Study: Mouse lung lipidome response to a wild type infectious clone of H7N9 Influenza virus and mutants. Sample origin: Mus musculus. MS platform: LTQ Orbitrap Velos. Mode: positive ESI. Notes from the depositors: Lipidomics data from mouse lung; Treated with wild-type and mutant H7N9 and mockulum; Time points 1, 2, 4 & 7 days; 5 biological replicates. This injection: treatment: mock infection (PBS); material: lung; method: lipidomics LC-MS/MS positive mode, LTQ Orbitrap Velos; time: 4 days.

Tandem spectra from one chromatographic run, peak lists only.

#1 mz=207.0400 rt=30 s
[73.0207,11], [135.0827,4], [137.8678,10], [145.1025,10], [147.0638,38], [151.0512,7], [163.0703,15], [165.1178,8], [166.0492,69], [170.8617,13], [189.1765,100], [190.1751,18]

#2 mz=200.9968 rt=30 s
[100.9569,9], [118.9675,18], [125.9724,8], [133.9910,8], [140.9959,7], [142.0037,34], [157.0272,59], [159.0065,25], [159.9702,100], [160.0139,19], [170.0099,9], [173.9934,9], [177.9808,27], [185.0332,8]

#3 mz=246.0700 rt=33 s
[158.0222,7], [186.0535,14], [201.0168,10], [203.0324,100]

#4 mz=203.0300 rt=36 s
[142.1591,67], [143.9990,34], [159.0065,13], [159.0225,78], [159.0424,17], [159.9903,18], [161.0018,28], [161.0219,12], [161.9676,46], [162.0058,62], [180.0164,24], [187.0287,12], [201.0168,41], [203.0325,100]

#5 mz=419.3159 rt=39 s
[85.0677,16], [127.0762,67], [149.0055,12], [275.1460,100], [276.3334,5], [293.2388,50], [374.2361,5], [375.0648,8], [376.1906,4], [377.2205,6], [377.9083,9], [378.8150,4], [401.2610,12], [402.0033,8]

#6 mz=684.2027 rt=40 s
[149.0448,30], [167.0554,6], [221.0843,36], [225.0428,34], [239.0949,17], [281.0506,10], [285.0095,22], [299.0615,15], [341.0179,60], [355.0699,64], [359.0286,100], [400.9865,11], [418.9989,5], [429.0883,32]

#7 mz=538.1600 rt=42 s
[149.0448,85], [151.0415,19], [167.0552,19], [221.0844,15], [281.0511,72], [282.0515,37], [283.0485,73], [299.0618,91], [300.0623,38], [301.0587,100], [343.0172,12], [346.9743,34], [361.0255,17], [417.0345,84]

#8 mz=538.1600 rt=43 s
[280.9599,8], [282.0818,4], [282.9297,12], [503.8072,2], [505.0775,37], [521.0869,100]

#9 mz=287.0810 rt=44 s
[97.0050,7], [99.0806,4], [111.0207,4], [135.0207,3], [177.0675,100], [205.0480,23], [225.0145,4], [227.0302,3], [287.0811,16]

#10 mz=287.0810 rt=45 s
[142.0908,3], [177.0921,100], [205.0309,65], [224.9639,5], [227.0060,81], [229.9542,6], [241.2618,3], [242.2137,4], [243.1641,7], [245.1060,9], [259.1117,3], [260.0208,6], [269.1639,31], [270.2121,17]

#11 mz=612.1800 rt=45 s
[149.0448,22], [221.0843,34], [281.0500,15], [283.0489,13], [285.0093,28], [286.0093,14], [287.0067,17], [299.0620,14], [301.0580,12], [355.0697,54], [356.0704,37], [357.0678,100], [402.9836,20], [417.0355,16]

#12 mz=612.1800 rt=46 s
[221.0129,8], [223.1288,2], [281.0559,3], [282.0229,3], [283.1319,3], [355.0598,60], [356.0300,34], [357.0436,100], [371.1996,3], [373.1180,6], [427.3115,3], [579.1525,7], [594.0692,3], [595.1076,5]

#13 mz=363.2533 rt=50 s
[99.0843,39], [149.0690,24], [169.1775,2], [171.0042,3], [204.9625,18], [246.9997,100], [265.0655,17], [280.9291,5], [300.1252,4], [305.1598,5], [319.2235,3], [321.8427,3], [322.8710,2], [345.1419,8]

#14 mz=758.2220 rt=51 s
[149.0449,65], [167.0550,18], [221.0849,42], [225.0427,34], [239.0951,16], [281.0515,95], [285.0104,20], [299.0615,100], [341.0175,51], [344.9779,21], [355.0698,50], [359.0290,73], [415.0359,56], [429.0906,12]

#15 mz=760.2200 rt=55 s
[267.0372,14], [281.0522,100], [282.0992,18], [283.0507,32], [341.1065,14], [429.1505,25], [430.1527,24], [431.1968,38], [503.1277,33], [504.1885,34], [505.1327,92], [575.6140,14], [741.8230,13], [743.0530,21]

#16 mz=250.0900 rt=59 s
[145.0072,9], [171.0225,13], [173.0382,15], [190.0464,11], [203.0126,9], [204.0150,13], [205.0096,11], [206.0298,38], [206.0951,9], [207.0253,100], [208.0762,12], [208.8896,12], [226.9001,18], [232.0772,8]

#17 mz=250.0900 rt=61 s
[115.0568,10], [128.0783,7], [156.9243,7], [160.0297,7], [176.2029,7], [188.0855,9], [192.1398,9], [205.0748,6], [205.9564,57], [206.9719,65], [207.9726,15], [208.9341,28], [232.0907,100], [233.1231,8]

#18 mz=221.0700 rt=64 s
[103.9389,11], [109.0701,7], [132.0429,6], [158.9840,6], [161.0306,52], [161.9939,21], [165.1039,8], [175.1282,7], [176.0578,61], [179.2056,14], [179.9990,44], [189.1048,7], [193.0862,20], [203.1380,100]

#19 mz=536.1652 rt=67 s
[147.0659,5], [149.0450,60], [167.0555,11], [221.0845,12], [223.0639,10], [225.0435,4], [239.0948,6], [281.0515,83], [299.0621,100], [326.9656,8], [341.0181,11], [344.9766,23], [359.0289,15], [415.0373,46]

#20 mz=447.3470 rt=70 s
[85.0843,21], [99.1079,21], [141.0350,79], [149.0020,4], [274.9556,3], [289.1239,100], [307.1748,42], [308.0404,3], [341.0885,3], [384.2032,4], [405.7148,4], [429.3202,10], [430.2439,12], [431.2192,64]

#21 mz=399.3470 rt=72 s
[110.9724,2], [127.0984,3], [128.9852,15], [198.9679,3], [255.0853,100], [273.1883,36], [299.1310,16], [336.3583,2], [340.9745,3], [357.7066,2], [358.7680,4], [381.0120,7], [382.0938,4]

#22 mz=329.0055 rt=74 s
[174.9457,10], [177.0125,5], [187.1398,6], [251.0862,62], [252.9685,100], [269.1833,2], [284.3326,4], [287.1561,2], [287.9527,4], [311.3777,8], [312.3123,4]

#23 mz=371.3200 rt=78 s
[111.1444,5], [128.9871,31], [147.0357,35], [195.0209,3], [241.1535,38], [259.1689,100], [295.0889,3], [311.0974,3], [329.0118,27], [330.0024,4], [353.2119,8], [354.4307,3], [355.1677,15], [356.1534,4]

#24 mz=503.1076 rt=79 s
[281.0503,100], [341.0657,27], [399.3135,23], [415.2358,36], [430.4026,24], [440.3610,25], [442.7024,26], [444.9985,22], [457.5410,30], [458.3873,47], [461.8569,29], [484.8898,87], [485.6976,22], [488.7018,26]

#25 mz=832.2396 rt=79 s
[149.0441,24], [221.0845,42], [225.0437,19], [239.0941,20], [281.0512,39], [285.0088,33], [299.0627,45], [311.1706,9], [341.0179,9], [344.9736,12], [355.0695,100], [359.0280,33], [400.9814,10], [415.0327,18]

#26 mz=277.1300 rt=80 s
[98.9754,100], [116.9675,11], [116.9858,6], [132.9641,6], [157.0505,7], [158.8522,6], [176.8609,8], [205.0262,7], [206.0316,10], [206.8714,9], [231.0437,12], [233.0598,11], [235.8524,6], [253.8604,6]

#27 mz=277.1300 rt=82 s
[161.0289,8], [189.0565,9], [191.1118,13], [203.0881,100], [205.0169,10], [231.1404,27], [232.2025,8], [233.0563,33], [234.2338,10], [235.1077,14], [235.9676,9], [241.1344,19], [259.2083,50], [260.0221,29]

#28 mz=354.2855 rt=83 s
[103.1244,100], [175.1030,84], [266.9726,6], [269.1637,2], [291.1567,12], [293.9331,2], [294.7896,3], [296.0482,3], [309.2314,20], [312.8078,9], [313.8008,14], [319.0947,4], [336.4159,22], [337.2559,45]

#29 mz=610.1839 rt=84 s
[149.0449,16], [167.0554,3], [221.0842,28], [225.0422,2], [239.0949,12], [266.9988,5], [281.0513,15], [285.0096,30], [299.0618,19], [344.9762,5], [355.0698,100], [400.9843,11], [415.0371,9], [418.9953,6]

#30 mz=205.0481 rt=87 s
[121.0008,5], [123.0942,3], [130.0285,2], [135.1193,2], [145.0678,5], [149.1220,10], [161.1407,10], [163.1367,5], [163.9533,100], [164.8849,3], [177.0592,3], [187.2162,8], [188.1040,4]

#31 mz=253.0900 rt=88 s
[123.0611,10], [141.1506,12], [169.0612,6], [175.1063,9], [177.1273,8], [195.0589,13], [197.1717,8], [208.9604,8], [211.9116,13], [217.2212,25], [221.1117,7], [225.0702,6], [225.8522,7], [235.1639,100]

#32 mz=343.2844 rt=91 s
[101.0974,37], [118.9941,100], [203.2170,18], [231.1940,69], [243.1700,50], [262.0526,18], [284.9014,20], [286.1628,19], [298.2553,36], [299.1787,22], [302.0829,17], [302.9175,29], [325.2827,94], [326.2833,27]

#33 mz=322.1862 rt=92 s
[192.1705,6], [223.1437,5], [251.0157,4], [261.9612,12], [264.1992,7], [275.1542,4], [276.2318,8], [277.0923,100], [277.9649,8], [281.0357,10], [284.0520,4], [286.0850,5], [304.3080,21], [305.1349,23]

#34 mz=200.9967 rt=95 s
[100.9570,10], [115.9806,7], [118.9676,15], [133.9909,7], [136.9542,5], [142.0037,22], [157.0272,34], [159.0066,16], [159.9703,100], [160.0138,12], [170.0099,6], [173.9934,6], [177.9809,27], [185.0332,5]

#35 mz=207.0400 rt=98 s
[124.8796,13], [137.1351,5], [145.0249,10], [147.0890,12], [151.1273,8], [161.1081,22], [163.1768,16], [165.0987,19], [166.0153,80], [188.0230,10], [189.1393,100]

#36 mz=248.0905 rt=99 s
[95.0792,3], [136.1677,5], [149.1689,6], [189.9904,11], [202.0976,4], [203.2604,13], [204.0304,16], [204.9699,100], [206.0026,3], [206.8628,7], [230.0518,9], [231.1527,12], [231.9091,3]

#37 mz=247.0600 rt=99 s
[140.9958,2], [143.0115,4], [157.0269,20], [159.0062,9], [159.0426,4], [161.0216,4], [171.0175,8], [185.0222,5], [187.0375,6], [201.0167,40], [203.0323,100], [204.0170,5], [204.0365,8], [247.0592,19]

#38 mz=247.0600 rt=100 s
[124.0754,3], [187.0549,4], [202.0603,3], [203.0226,100], [204.0104,20], [229.2503,13], [230.1560,5]

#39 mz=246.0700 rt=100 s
[158.0222,7], [186.0535,13], [201.0166,9], [203.0324,100]

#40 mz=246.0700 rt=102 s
[201.1096,10], [202.0987,2], [202.9640,100], [203.7796,12], [229.2849,8]

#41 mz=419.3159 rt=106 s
[85.1182,13], [126.9951,75], [148.9647,14], [167.0352,5], [275.1046,100], [292.2505,4], [293.1390,43], [356.3882,4], [374.1906,5], [377.1841,4], [378.1059,5], [378.8281,10], [401.1470,12], [402.2455,4]

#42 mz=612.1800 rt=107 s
[149.0452,19], [221.0843,21], [223.0807,14], [239.0945,12], [281.0510,13], [285.0099,25], [287.0060,17], [299.0616,16], [301.0596,11], [355.0700,54], [356.0706,31], [357.0677,100], [402.9817,13], [417.0345,11]

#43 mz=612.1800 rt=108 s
[221.1281,4], [223.1237,2], [281.0602,6], [282.1520,4], [355.0998,48], [356.0991,30], [357.0937,100], [358.0258,6], [371.1711,4], [373.1253,5], [491.2250,2], [579.2271,7], [594.6145,5], [595.3723,5]

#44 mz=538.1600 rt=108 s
[149.0449,100], [151.0416,30], [167.0551,19], [221.0839,15], [281.0513,64], [282.0514,26], [283.0485,71], [299.0618,74], [300.0624,27], [301.0590,89], [328.9617,12], [344.9764,12], [346.9742,48], [417.0357,25]

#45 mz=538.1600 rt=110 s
[281.0077,8], [281.9718,7], [283.0286,12], [505.0852,46], [520.4672,12], [521.1673,100], [522.0552,2]

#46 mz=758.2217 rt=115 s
[149.0450,77], [167.0552,14], [221.0842,39], [225.0437,36], [239.0963,16], [281.0514,78], [285.0087,11], [299.0622,100], [341.0168,44], [344.9775,21], [355.0703,39], [359.0285,67], [415.0371,55], [429.0869,19]

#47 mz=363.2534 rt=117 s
[99.0836,54], [149.0052,16], [195.1102,5], [205.0143,5], [246.1527,3], [247.1359,100], [265.1306,17], [300.1983,8], [317.3762,4], [318.2956,4], [322.1806,5], [322.9733,4], [345.1335,18], [346.2581,4]

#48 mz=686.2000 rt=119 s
[340.9790,11], [342.0629,13], [343.0807,13], [355.1014,25], [356.0489,11], [357.1105,16], [371.1978,9], [429.0794,56], [430.1318,39], [431.0698,100], [447.1852,9], [623.4473,3], [668.4345,7], [669.2325,5]

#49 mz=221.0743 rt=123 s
[123.1367,36], [132.9929,7], [135.0945,12], [137.0172,11], [159.1494,6], [161.0491,80], [161.9048,50], [162.8967,14], [175.8966,100], [178.0305,15], [179.1394,20], [179.9979,29], [193.1341,9], [203.2385,85]

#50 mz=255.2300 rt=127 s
[123.0995,5], [141.1814,4], [143.1117,3], [171.1577,3], [177.1776,4], [195.1052,5], [199.0591,7], [209.1154,4], [213.2006,4], [213.9738,4], [219.2137,26], [225.1161,3], [237.1220,100], [237.9587,16]

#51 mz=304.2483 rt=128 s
[216.1541,11], [227.1183,16], [241.1952,32], [244.0676,28], [258.1325,16], [259.1697,49], [260.0551,22], [260.9091,9], [262.8596,12], [268.1557,15], [269.2143,9], [275.0693,11], [286.3425,79], [287.1691,100]

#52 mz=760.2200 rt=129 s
[281.0054,100], [282.0474,41], [283.0556,54], [341.1387,21], [342.0589,14], [371.1553,17], [417.1629,12], [429.1490,24], [430.1551,23], [431.1272,58], [503.2597,43], [504.2024,34], [505.1796,97], [742.9318,24]

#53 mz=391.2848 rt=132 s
[113.0455,26], [148.9444,99], [166.9247,19], [261.1395,21], [279.0979,100], [328.2215,3], [346.2796,3], [373.2913,2], [374.1080,2]

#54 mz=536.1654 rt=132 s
[147.0657,6], [149.0450,64], [167.0556,12], [221.0845,14], [223.0637,10], [225.0434,4], [239.0951,6], [281.0515,80], [299.0622,100], [326.9659,7], [341.0185,10], [344.9767,24], [359.0289,15], [415.0372,46]

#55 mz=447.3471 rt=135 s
[99.1187,19], [141.0695,84], [149.0938,7], [289.0577,100], [303.2724,2], [307.1678,47], [367.2875,2], [384.2711,6], [385.1608,3], [402.2760,6], [406.8961,4], [429.1808,5], [430.0468,5], [431.1324,59]

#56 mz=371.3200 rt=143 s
[111.0453,5], [129.0135,21], [146.9675,26], [194.9920,5], [241.1885,23], [259.0854,100], [294.9984,3], [326.2757,3], [328.9859,21], [353.1389,6], [355.0341,26]

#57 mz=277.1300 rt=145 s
[123.1023,8], [149.0734,8], [159.1253,6], [175.1853,7], [203.0564,100], [205.1770,8], [205.9722,10], [219.1961,8], [231.0365,16], [231.9078,9], [232.9557,14], [235.8922,15], [259.1382,25], [260.0039,9]

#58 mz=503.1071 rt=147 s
[281.0022,100], [282.0172,8], [340.9844,27], [412.3221,9], [415.0372,18], [440.3324,6], [457.4587,11], [458.1706,22], [461.8627,7], [467.4405,6], [484.7801,13], [485.4409,13], [486.2464,28], [487.1958,6]

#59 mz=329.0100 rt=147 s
[98.9843,100], [174.9922,22], [176.9890,10], [195.0364,3], [252.9995,3]

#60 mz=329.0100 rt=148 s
[174.9395,13], [177.0863,5], [187.1289,4], [250.9461,50], [252.9633,100], [256.7647,3], [269.2416,2], [284.1583,5], [284.9529,3], [311.3009,7], [312.3465,2]

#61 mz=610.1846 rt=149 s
[149.0449,15], [167.0554,3], [221.0843,29], [225.0424,2], [239.0952,14], [266.9987,5], [281.0515,15], [285.0098,27], [299.0620,19], [344.9763,4], [355.0699,100], [400.9853,11], [415.0360,8], [418.9960,7]

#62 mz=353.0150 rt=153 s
[137.0596,7], [223.9317,7], [279.1594,6], [290.1397,15], [291.2243,8], [293.1328,6], [295.0026,8], [297.3597,8], [307.2720,7], [308.2857,28], [317.2082,11], [323.9514,6], [335.3192,100], [336.1717,21]

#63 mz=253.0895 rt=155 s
[113.0884,6], [127.1454,5], [141.0809,10], [151.1330,5], [155.0395,6], [175.0460,5], [179.2063,5], [193.1770,13], [194.9882,9], [197.1082,11], [207.1826,12], [209.0725,6], [217.2511,34], [235.1259,100]

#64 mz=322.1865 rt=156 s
[137.1713,3], [171.0101,2], [203.0374,7], [207.0898,2], [208.9933,2], [211.0294,3], [258.9791,3], [273.3327,2], [276.3405,3], [277.0724,100], [277.8951,9], [280.9996,9], [304.1679,14], [305.3001,14]

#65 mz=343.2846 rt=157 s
[118.9876,38], [231.1614,100], [240.2491,32], [243.1124,49], [245.1898,12], [281.9518,32], [282.8262,11], [284.1576,11], [298.2555,88], [299.2796,16], [301.1721,13], [308.1263,13], [325.1890,47], [326.0631,11]

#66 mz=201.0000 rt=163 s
[98.9842,7], [100.9569,6], [115.9802,6], [118.9674,10], [127.0154,8], [133.9907,6], [136.9540,4], [142.0036,9], [157.0270,22], [159.0062,8], [159.9701,100], [160.0130,5], [177.9805,27], [184.0604,5]

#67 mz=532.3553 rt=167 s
[319.1095,4], [375.1724,100], [431.2349,78], [487.2973,27], [532.3557,5]

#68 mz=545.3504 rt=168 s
[315.1991,16], [317.3412,10], [341.0345,15], [388.0492,9], [400.3466,12], [426.2621,11], [464.3124,29], [482.3151,65], [485.4481,34], [487.3331,11], [500.3548,45], [513.2776,11], [527.4034,100], [528.3296,20]

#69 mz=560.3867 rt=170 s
[430.4983,17], [435.2279,24], [443.3237,15], [461.4056,11], [479.3044,49], [487.3478,100], [497.2469,94], [500.5039,14], [515.2883,96], [516.3466,16], [525.3957,13], [528.1816,18], [542.3745,91], [543.3199,47]

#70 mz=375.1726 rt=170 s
[263.0471,100], [319.1100,86], [375.1729,20]

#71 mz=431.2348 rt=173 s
[98.9843,14], [208.9530,3], [263.0465,9], [319.1094,60], [375.1721,100]

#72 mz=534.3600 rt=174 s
[301.2031,3], [320.1143,3], [321.1126,4], [338.6923,3], [375.1708,13], [376.1754,65], [377.1783,100], [377.9325,3], [431.2330,4], [432.2387,34], [433.2405,100], [488.3002,5], [489.3049,33], [534.3664,8]

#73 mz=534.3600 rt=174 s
[432.2258,13], [433.2073,17], [487.4495,4], [488.3377,40], [489.2772,100], [490.0135,4]

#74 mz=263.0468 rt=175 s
[116.1298,8], [149.1087,7], [165.0202,6], [167.1879,8], [189.1708,6], [195.0886,14], [199.1416,13], [203.0720,21], [207.2239,20], [217.1227,19], [219.1635,13], [235.1245,10], [245.2029,100], [246.1305,8]

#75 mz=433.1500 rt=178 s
[215.0643,9], [222.9728,7], [244.9495,11], [271.2217,3], [279.0849,25], [320.9670,31], [335.1197,12], [376.2152,6], [377.0929,100], [378.0969,3], [415.2759,6], [416.2257,2], [424.8405,4], [433.1499,33]

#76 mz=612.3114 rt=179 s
[126.0221,3], [319.1099,6], [357.0677,3], [375.1727,100], [431.2352,52], [487.2976,11]

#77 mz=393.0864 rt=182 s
[149.0058,2], [154.9474,15], [239.1908,4], [280.3101,3], [281.2025,3], [330.2354,3], [335.2375,3], [337.0228,100], [337.9967,3], [347.3209,4], [348.2018,4], [357.3028,3], [375.1210,37], [376.2372,4]

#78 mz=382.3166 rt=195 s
[103.0140,100], [175.0260,54], [319.2332,3], [337.1896,22], [338.2543,9], [347.2016,3], [364.2201,27], [365.2007,15]

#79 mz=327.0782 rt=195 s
[89.0820,4], [133.0241,13], [175.0458,11], [177.0757,6], [221.1183,4], [239.2531,3], [251.0092,100], [283.1671,3], [309.1880,9]

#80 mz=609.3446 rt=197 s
[355.0375,17], [487.2654,16], [577.1994,2], [591.5402,11], [592.3524,100], [593.2662,2], [609.3409,4]

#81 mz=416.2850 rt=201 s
[251.9575,4], [252.9309,8], [267.9767,5], [268.9575,100], [284.9703,3], [333.9216,80], [334.9563,11], [353.2576,3], [371.1831,57], [371.8398,6], [398.0823,3], [398.9784,5]

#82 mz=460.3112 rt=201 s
[104.9427,6], [128.9537,10], [133.0859,26], [164.9204,7], [169.9861,12], [177.1131,7], [181.0092,30], [257.0783,16], [258.0788,6], [294.7489,5], [313.0520,100], [344.2297,5], [456.5266,5]

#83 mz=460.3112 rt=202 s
[257.1618,9], [296.0963,23], [297.0340,21], [313.1420,34], [329.1177,10], [377.9115,29], [378.9422,98], [397.3962,7], [400.2036,21], [415.2570,100], [416.1280,13], [417.0957,7], [429.1328,9], [443.3229,17]

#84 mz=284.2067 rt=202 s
[102.1058,2], [104.9925,34], [120.9664,100], [125.0001,4], [128.9533,12], [154.0109,3], [160.9765,5], [167.0873,3], [186.9943,3], [202.8848,4], [202.9699,11], [218.9869,3], [222.9677,4], [252.1323,14]

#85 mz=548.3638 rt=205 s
[296.2070,15], [385.0363,62], [448.9721,26], [450.0779,35], [451.0330,67], [465.1263,23], [466.1007,91], [466.9693,100], [487.9594,14], [490.1463,17], [503.3965,41], [504.1224,56], [505.0698,47], [530.4556,14]

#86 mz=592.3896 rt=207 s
[412.8724,26], [428.1326,22], [429.0060,20], [493.3737,27], [493.9957,33], [494.9879,100], [510.0505,89], [511.0029,71], [532.0163,20], [547.5611,76], [548.9052,57], [577.8802,24], [580.4022,20], [583.9777,22]

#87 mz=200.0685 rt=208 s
[98.9613,7], [98.9753,4], [113.9851,3], [114.9833,3], [116.9721,12], [117.9750,5], [132.9989,3], [134.9585,3], [140.9949,59], [157.9747,35], [158.9787,58], [175.9855,11], [176.9891,18], [200.0685,100]

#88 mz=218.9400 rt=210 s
[98.9760,2], [121.1012,5], [130.0862,2], [135.1165,4], [136.9403,100], [141.0016,2], [144.9278,4], [149.1321,3], [159.0287,3], [159.0652,6], [173.1292,2], [177.9807,11], [196.0122,3], [201.1277,2]

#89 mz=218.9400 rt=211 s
[136.9098,100], [145.1336,9], [149.1823,6], [158.9518,40], [173.1690,5], [175.1530,3], [177.9937,40], [189.0009,2], [202.1723,4]

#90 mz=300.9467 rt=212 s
[136.9044,33], [161.0972,11], [202.9886,19], [217.1750,10], [218.8586,51], [228.9753,24], [241.0363,38], [255.1101,14], [259.9372,100], [268.9379,14], [277.0522,14], [283.1284,49], [284.0221,37], [298.0534,14]

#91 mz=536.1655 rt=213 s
[147.0657,5], [149.0449,75], [167.0554,13], [221.0842,15], [223.0637,8], [225.0427,9], [239.0951,7], [281.0513,82], [299.0619,100], [326.9661,10], [341.0179,9], [344.9764,34], [359.0287,15], [415.0367,20]
